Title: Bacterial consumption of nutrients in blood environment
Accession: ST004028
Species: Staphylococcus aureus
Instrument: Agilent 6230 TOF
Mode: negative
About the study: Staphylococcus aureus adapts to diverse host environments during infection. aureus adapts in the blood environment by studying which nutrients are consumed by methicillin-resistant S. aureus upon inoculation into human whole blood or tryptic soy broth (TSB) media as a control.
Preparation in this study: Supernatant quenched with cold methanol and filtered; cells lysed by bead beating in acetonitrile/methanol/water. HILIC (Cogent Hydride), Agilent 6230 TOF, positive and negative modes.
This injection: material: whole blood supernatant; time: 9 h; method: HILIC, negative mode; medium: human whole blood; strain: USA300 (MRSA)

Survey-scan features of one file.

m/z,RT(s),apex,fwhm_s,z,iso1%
310.091,75,3.5e4,4,-,-
144.922,76,1.9e5,7,-,-
205.033,76,7.1e4,9,-,-
138.970,76,3.7e4,8,-,-
191.018,78,1.0e7,9,1,7
134.892,78,4.9e5,7,-,-
405.028,78,1.2e5,5,-,-
136.889,79,1.8e5,7,-,-
448.305,79,5.8e4,5,-,-
221.028,79,4.0e4,8,-,-
89.024,80,2.1e6,5,1,4
125.000,80,1.9e6,6,1,3
187.040,80,1.8e6,4,1,9
186.043,80,4.6e5,4,-,-
149.009,80,4.4e5,15,1,6
177.038,81,1.9e5,15,1,9
218.068,81,4.0e4,4,-,-
443.177,81,3.8e4,13,-,-
313.076,81,3.4e4,12,-,-
128.034,82,3.0e6,5,1,7
164.010,82,2.6e6,5,-,-
257.077,82,1.4e6,4,1,13
135.028,82,9.2e5,7,1,6
166.008,82,8.8e5,5,-,-
175.024,82,6.3e5,6,-,-
149.040,82,2.3e5,5,-,-
277.094,82,2.3e5,4,-,-
370.160,82,2.1e5,5,-,-
174.038,82,2.1e5,5,-,-
190.018,82,1.8e5,7,-,-
376.162,82,1.5e5,4,-,-
222.789,82,1.3e5,5,-,-
319.061,82,1.1e5,6,-,-
160.059,82,1.0e5,6,-,-
242.027,82,9.2e4,5,-,-
224.788,82,8.5e4,6,-,-
320.062,82,8.2e4,9,-,-
241.117,82,7.9e4,3,-,-
377.157,82,7.8e4,3,-,-
278.093,82,6.3e4,5,-,-
196.037,82,6.2e4,7,-,-
220.791,82,5.9e4,5,-,-
185.993,82,5.2e4,6,-,-
288.875,82,4.7e4,5,-,-
499.204,82,4.7e4,5,-,-
290.872,82,4.6e4,4,-,-
144.030,82,3.9e4,6,-,-
299.081,82,3.6e4,6,-,-
112.038,82,3.5e4,5,-,-
271.067,82,3.5e4,8,-,-
197.806,83,1.3e6,6,-,-
195.809,83,9.4e5,6,-,-
199.803,83,6.5e5,6,-,-
263.079,83,4.1e5,5,-,-
956.974,83,2.9e5,54,-,-
178.839,83,2.2e5,6,-,-
356.145,83,2.2e5,5,-,-
146.044,83,1.8e5,6,-,-
176.839,83,1.7e5,5,-,-
201.800,83,1.6e5,6,-,-
265.076,83,1.5e5,4,1,15
180.837,83,1.0e5,5,-,-
182.022,83,9.7e4,5,-,-
228.987,83,8.4e4,10,-,-
362.146,83,8.2e4,5,-,-
455.213,83,8.0e4,6,-,-
363.139,83,7.6e4,3,-,-
213.001,83,7.1e4,8,-,-
193.813,83,6.4e4,6,-,-
418.131,83,5.5e4,6,-,-
295.055,83,4.1e4,5,-,-
114.994,83,3.8e4,8,-,-
184.019,83,3.5e4,5,-,-
179.054,84,3.1e5,6,-,-
200.096,84,2.9e5,7,1,11
958.971,84,1.0e5,54,-,-
153.867,84,9.7e4,9,-,-
348.131,84,9.5e4,4,-,-
162.837,84,7.5e4,7,-,-
92.927,84,7.3e4,8,-,-
155.864,84,7.3e4,8,-,-
160.840,84,7.2e4,7,-,-
70.945,84,5.8e4,7,-,-
72.942,84,4.4e4,7,-,-
204.088,84,3.4e4,7,-,-
80.974,85,1.0e7,42,1,1
132.867,85,5.4e5,8,-,-
136.860,85,2.3e5,4,-,-
243.060,85,1.2e5,9,-,-
169.832,85,7.1e4,5,-,-
94.924,85,4.6e4,8,-,-
167.835,85,4.6e4,5,-,-
138.975,85,4.4e4,7,-,-
359.048,86,2.0e5,8,1,17
170.831,87,3.3e6,4,-,-
172.829,87,2.7e6,3,-,-
168.835,87,2.1e6,4,-,-
174.827,87,1.3e6,3,-,-
171.832,87,2.0e5,4,-,-
173.829,87,1.8e5,3,-,-
233.027,87,1.4e5,4,-,-
232.831,87,8.3e4,3,-,-
175.828,87,6.7e4,3,-,-
230.835,87,6.7e4,3,-,-
234.829,87,5.7e4,3,-,-
334.048,88,4.3e4,5,-,-
425.107,88,4.0e4,4,-,-
422.098,88,3.7e4,6,-,-
202.996,89,1.8e5,8,1,8
305.052,89,6.5e4,5,-,-
347.083,89,6.3e4,9,-,-
346.079,89,4.7e4,5,-,-
569.253,89,3.6e4,6,1,39
217.022,89,3.4e4,7,-,-
335.048,90,6.9e5,7,1,16
167.019,90,3.6e5,10,1,10
433.025,90,2.1e5,7,1,15
235.045,90,5.1e4,7,-,-
355.057,90,4.5e4,6,-,-
650.961,90,4.0e4,6,-,-
377.059,90,3.4e4,7,-,-
134.892,91,5.6e5,23,-,-
136.890,91,1.9e5,24,1,11
166.012,91,1.6e5,11,-,-
491.230,91,1.3e5,5,1,29
209.028,91,1.0e5,25,-,-
505.243,91,1.0e5,4,1,30
479.195,91,9.1e4,6,1,30
493.213,91,8.4e4,7,1,30
477.214,91,6.3e4,5,-,-
367.101,91,5.2e4,6,-,-
447.202,91,4.2e4,7,1,24
511.246,91,4.1e4,5,1,37
207.013,92,1.6e5,8,1,10
252.986,92,1.4e5,7,-,-
275.018,92,8.8e4,7,-,-
297.048,92,7.7e4,7,-,-
187.005,92,7.3e4,18,-,-
379.069,92,7.0e4,6,1,20
133.990,92,6.1e4,113,-,-
254.980,92,5.6e4,13,-,-
535.222,92,5.0e4,16,1,33
279.051,92,4.3e4,4,-,-
482.932,92,4.0e4,7,-,-
237.984,92,3.6e4,78,-,-
580.909,93,1.5e5,7,1,8
138.971,93,1.0e5,11,-,-
288.998,93,9.8e4,10,-,-
533.207,93,4.9e4,10,1,33
129.034,93,3.4e4,5,-,-
226.011,94,9.7e5,7,-,-
168.980,94,3.1e5,16,1,6
307.006,94,1.4e5,26,-,-
304.991,94,8.5e4,11,1,19
678.886,94,6.0e4,6,-,-
112.936,94,4.9e4,45,-,-
232.832,94,4.6e4,7,1,19
230.834,94,3.8e4,7,-,-
194.945,95,1.9e6,15,-,-
132.947,95,1.0e6,14,-,-
96.969,95,1.0e6,11,-,-
390.898,95,2.7e5,8,-,-
78.958,95,1.7e5,10,-,-
176.936,95,6.9e4,17,-,-
225.005,95,6.5e4,11,-,-
231.966,95,6.3e4,7,-,-
208.954,95,5.5e4,9,-,-
454.121,95,4.8e4,6,1,25
314.905,95,3.9e4,11,-,-
134.942,96,4.3e5,20,-,-
210.963,96,1.7e5,8,-,-
412.881,96,1.6e5,9,-,-
510.857,96,1.1e5,7,-,-
411.143,96,1.0e5,7,-,-
630.816,96,5.3e4,8,-,-
728.793,96,3.8e4,7,-,-
325.076,97,5.1e4,8,-,-
769.109,99,3.5e4,7,-,-
222.967,100,2.8e5,11,1,4
124.990,100,2.2e5,14,-,-
352.046,100,1.5e5,10,-,-
192.956,100,8.2e4,11,-,-
1055.894,100,6.8e4,36,-,-
453.195,100,5.0e4,8,-,-
94.980,100,3.9e4,16,-,-
263.994,101,1.9e5,7,-,-
254.068,101,1.7e5,8,-,-
166.016,101,1.3e5,4,-,-
144.922,102,2.9e5,6,1,12
551.174,102,2.8e5,10,1,27
460.950,102,2.5e5,13,1,8
453.032,102,6.1e4,10,-,-
411.020,102,5.1e4,8,-,-
621.227,102,4.8e4,7,1,34
649.152,102,3.9e4,10,-,-
362.973,103,6.7e5,12,1,8
355.053,103,1.9e5,8,1,14
341.038,103,1.7e5,9,1,15
313.043,103,6.1e4,8,-,-
439.015,103,5.7e4,9,1,14
569.253,103,5.2e4,8,1,34
555.241,103,4.5e4,8,1,31
583.265,103,4.2e4,6,-,-
264.996,104,3.7e5,12,1,9
250.971,104,1.8e5,12,-,-
287.993,104,1.8e5,9,-,-
243.059,104,1.4e5,7,-,-
263.016,104,1.2e5,9,-,-
165.037,104,8.5e4,8,-,-
352.890,104,6.0e4,12,-,-
650.231,104,4.6e4,18,1,35
321.023,104,4.3e4,12,-,-
193.025,104,4.1e4,10,-,-
261.038,104,3.7e4,7,-,-
311.167,105,6.6e5,12,1,21
199.037,105,6.4e5,6,1,8
325.182,105,5.2e5,12,1,21
277.032,105,3.5e5,9,1,11
335.048,105,3.2e5,9,1,17
297.151,105,2.7e5,12,1,19
179.054,105,2.6e5,8,-,-
167.019,105,2.5e5,11,-,-
226.054,105,1.8e5,6,-,-
339.198,105,1.8e5,12,1,22
433.025,105,1.6e5,9,1,16
477.216,105,1.5e5,11,1,27
152.994,105,8.8e4,10,-,-
254.912,105,7.9e4,12,-,-
190.016,105,6.4e4,7,-,-
475.230,105,5.5e4,7,1,29
334.883,105,5.5e4,13,-,-
318.884,105,5.5e4,10,-,-
149.009,105,5.3e4,12,-,-
238.918,105,5.1e4,8,-,-
333.058,105,5.1e4,8,-,-
256.913,105,4.4e4,9,-,-
461.214,105,4.4e4,20,-,-
272.923,105,4.4e4,9,-,-
306.937,105,3.9e4,17,-,-
208.958,105,3.8e4,17,-,-
375.016,105,3.7e4,7,-,-
336.889,105,3.7e4,10,-,-
364.056,106,7.6e5,8,1,16
202.996,106,7.1e4,11,-,-
157.024,106,3.9e4,5,-,-
196.027,107,8.3e5,11,1,8
491.231,107,3.0e5,11,1,28
505.245,107,2.3e5,12,1,29
519.256,107,8.5e4,7,1,30
242.049,107,6.7e4,7,-,-
235.046,107,6.7e4,6,-,-
262.066,107,5.6e4,6,-,-
376.090,107,5.5e4,7,-,-
230.014,107,4.0e4,7,-,-
493.213,108,1.7e5,11,1,32
479.196,108,1.6e5,12,-,-
393.066,108,1.3e5,10,1,16
195.046,108,1.2e5,10,-,-
507.228,108,1.1e5,11,-,-
297.047,108,1.1e5,8,1,17
511.246,108,9.6e4,8,1,32
215.033,108,8.5e4,13,-,-
525.261,108,7.9e4,8,-,-
295.007,108,7.4e4,13,-,-
465.180,108,7.4e4,12,1,25
395.035,108,5.8e4,6,-,-
508.220,108,4.6e4,11,-,-
293.022,109,2.3e5,9,-,-
426.130,109,6.5e4,12,-,-
487.128,109,5.7e4,13,-,-
231.936,109,5.3e4,8,-,-
640.324,109,4.9e4,10,1,42
491.042,109,4.9e4,11,-,-
501.145,109,4.6e4,13,-,-
497.230,109,4.5e4,9,-,-
452.108,109,4.4e4,17,-,-
654.338,109,3.8e4,10,-,-
503.193,109,3.4e4,5,1,37
521.230,110,7.8e4,8,1,49
753.234,111,5.7e4,12,1,36
535.228,111,4.9e4,15,1,46
327.056,111,3.7e4,12,-,-
197.806,111,3.3e4,7,-,-
409.145,115,1.4e6,44,1,21
423.160,115,1.1e6,44,1,23
144.922,115,4.4e5,11,1,12
437.175,115,4.0e5,44,1,22
1065.924,115,5.7e4,9,1,37
735.335,115,5.4e4,9,1,49
721.321,115,4.5e4,9,1,41
115.919,115,4.0e4,11,-,-
749.351,115,3.9e4,9,1,41
395.128,116,5.2e5,44,1,20
512.822,116,1.9e5,9,1,8
610.798,116,1.6e5,8,1,7
210.963,116,1.0e5,77,-,-
390.898,117,2.7e5,19,-,-
649.152,117,5.4e4,11,-,-
453.189,117,3.5e4,14,-,-
292.922,118,3.0e6,20,1,1
412.881,118,1.4e5,21,-,-
364.944,118,5.5e4,23,-,-
592.235,118,4.1e4,11,1,32
304.990,119,5.2e4,33,1,15
591.147,119,3.9e4,10,-,-
438.032,119,3.8e4,11,-,-
493.173,120,8.4e4,10,1,24
411.020,120,6.6e4,9,-,-
266.968,120,4.1e4,23,-,-
313.043,121,6.2e4,8,1,15
196.941,121,4.8e4,19,-,-
483.119,121,3.9e4,7,-,-
289.000,121,3.3e4,15,-,-
199.036,122,2.8e5,6,1,8
226.055,122,1.5e5,5,-,-
510.858,122,9.9e4,19,-,-
254.912,122,7.3e4,10,1,9
135.028,122,6.0e4,9,-,-
475.233,122,4.4e4,6,1,21
261.037,122,3.6e4,7,-,-
272.924,123,4.0e4,9,-,-
171.006,123,3.4e4,9,-,-
196.027,124,5.8e5,13,1,9
453.130,124,3.6e4,9,-,-
294.004,125,9.1e5,14,1,8
196.894,125,1.2e5,26,-,-
354.070,125,9.4e4,8,-,-
452.047,125,8.7e4,9,-,-
452.100,125,6.2e4,11,-,-
391.981,127,5.0e4,30,-,-
609.916,127,3.5e4,14,-,-
393.067,128,6.3e4,8,-,-
489.958,128,5.7e4,26,-,-
511.940,128,5.5e4,13,-,-
735.335,130,4.3e4,10,1,48
721.320,131,3.7e4,10,1,44
749.351,131,3.3e4,9,1,40
419.018,132,5.4e4,9,-,-
417.937,133,1.9e5,14,1,6
515.914,133,4.4e4,15,-,-
321.041,134,4.5e4,9,1,19
319.960,135,5.6e4,14,-,-
124.006,136,3.7e5,9,-,-
221.983,136,3.4e5,12,-,-
444.974,136,1.6e5,9,1,8
472.012,136,6.3e4,7,1,13
667.966,136,5.3e4,8,1,15
346.998,136,5.3e4,9,-,-
249.014,137,1.2e5,7,-,-
662.910,139,4.3e4,12,-,-
537.895,142,4.5e4,16,-,-
135.027,142,3.6e4,11,-,-
635.872,142,3.3e4,9,-,-
510.857,146,6.3e4,14,-,-
412.881,148,1.4e5,15,-,-
354.069,148,5.2e4,12,1,17
630.816,148,4.9e4,14,-,-
452.047,148,4.8e4,11,1,17
144.922,149,4.2e5,102,1,14
115.919,149,4.4e4,94,-,-
532.839,150,3.7e4,14,-,-
1065.924,151,7.4e4,115,-,-
314.904,151,4.0e4,18,-,-
124.984,152,1.2e5,80,-,-
501.144,152,3.9e4,47,1,32
771.500,152,3.5e4,52,1,48
481.166,152,3.3e4,31,1,27
135.969,153,1.5e5,153,-,-
231.932,153,6.0e4,85,1,21
578.285,153,4.3e4,11,1,32
215.031,154,9.6e4,10,1,9
417.937,158,7.1e4,14,-,-
662.910,158,3.5e4,12,-,-
249.016,161,1.3e5,6,-,-
444.975,161,7.4e4,10,1,7
124.006,162,3.9e5,11,-,-
221.983,162,2.8e5,11,1,7
472.012,162,4.9e4,7,1,12
346.998,162,3.6e4,9,-,-
132.867,164,5.9e4,91,-,-
523.252,169,3.6e4,9,1,34
621.229,169,3.4e4,12,-,-
453.101,170,5.0e4,11,1,19
61.988,172,4.3e6,100,-,-
159.969,172,3.1e5,93,-,-
391.101,172,7.4e4,12,1,16
412.881,172,5.7e4,23,-,-
314.904,172,3.7e4,33,-,-
81.978,173,6.3e4,102,-,-
175.980,177,1.1e5,76,-,-
480.308,181,3.3e4,11,1,34
982.989,184,2.9e5,124,-,-
199.803,184,4.1e4,56,-,-
215.031,185,2.0e5,13,1,9
242.050,186,4.8e4,16,-,-
197.806,192,8.6e4,54,-,-
195.809,192,7.3e4,55,-,-
377.085,195,3.5e4,19,1,20
153.867,196,1.3e5,84,-,-
234.988,197,5.0e4,181,-,-
